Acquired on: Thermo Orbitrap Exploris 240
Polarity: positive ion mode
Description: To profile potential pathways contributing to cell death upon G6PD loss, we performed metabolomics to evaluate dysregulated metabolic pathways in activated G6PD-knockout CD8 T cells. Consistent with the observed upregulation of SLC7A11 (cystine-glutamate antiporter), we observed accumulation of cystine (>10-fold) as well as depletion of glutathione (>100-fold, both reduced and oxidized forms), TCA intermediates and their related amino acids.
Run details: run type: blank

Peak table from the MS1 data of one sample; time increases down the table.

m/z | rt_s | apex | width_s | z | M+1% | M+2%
240.144 | 769 | 4.9e3 | 89 | - | - | -
286.249 | 769 | 4.3e3 | 23 | - | - | -
302.244 | 771 | 9.2e3 | 314 | - | - | -
482.836 | 772 | 8.1e3 | 170 | - | - | -
139.123 | 772 | 4.5e3 | 21 | - | - | -
178.077 | 774 | 7.4e3 | 367 | - | - | -
315.264 | 774 | 4.2e3 | 17 | - | - | -
182.031 | 776 | 5.9e3 | 38 | - | - | -
285.228 | 776 | 5.1e3 | 21 | - | - | -
300.885 | 778 | 1.1e4 | 205 | - | - | -
128.957 | 778 | 8.3e3 | 10 | - | - | -
389.258 | 778 | 7.2e3 | 185 | - | - | -
241.049 | 778 | 7.1e3 | 154 | - | - | -
393.250 | 778 | 6.9e3 | 193 | - | - | -
203.183 | 778 | 4.4e3 | 28 | - | - | -
590.834 | 779 | 1.2e4 | 177 | - | - | -
179.994 | 779 | 1.0e4 | 79 | - | - | -
608.385 | 779 | 6.6e3 | 31 | - | - | -
433.284 | 779 | 6.3e3 | 40 | - | - | -
505.855 | 779 | 5.7e3 | 71 | - | - | -
564.840 | 779 | 5.4e3 | 31 | - | - | -
222.005 | 779 | 4.9e3 | 14 | - | - | -
238.147 | 781 | 8.6e4 | 163 | - | - | -
182.066 | 781 | 8.1e3 | 100 | - | - | -
226.936 | 781 | 7.0e3 | 33 | - | - | -
253.923 | 781 | 6.5e3 | 61 | - | - | -
350.848 | 781 | 4.9e3 | 24 | - | - | -
442.901 | 781 | 4.9e3 | 10 | - | - | -
197.153 | 781 | 4.8e3 | 21 | - | - | -
440.839 | 781 | 4.7e3 | 14 | - | - | -
162.009 | 783 | 5.6e4 | 51 | - | - | -
164.007 | 783 | 2.6e4 | 53 | - | - | -
131.071 | 783 | 5.6e3 | 9 | - | - | -
316.921 | 783 | 5.5e3 | 58 | - | - | -
403.862 | 783 | 5.1e3 | 55 | - | - | -
130.958 | 783 | 4.7e3 | 41 | - | - | -
186.944 | 784 | 1.6e4 | 63 | - | - | -
308.886 | 784 | 1.3e4 | 64 | - | - | -
220.136 | 784 | 1.3e4 | 165 | - | - | -
137.984 | 784 | 9.5e3 | 79 | - | - | -
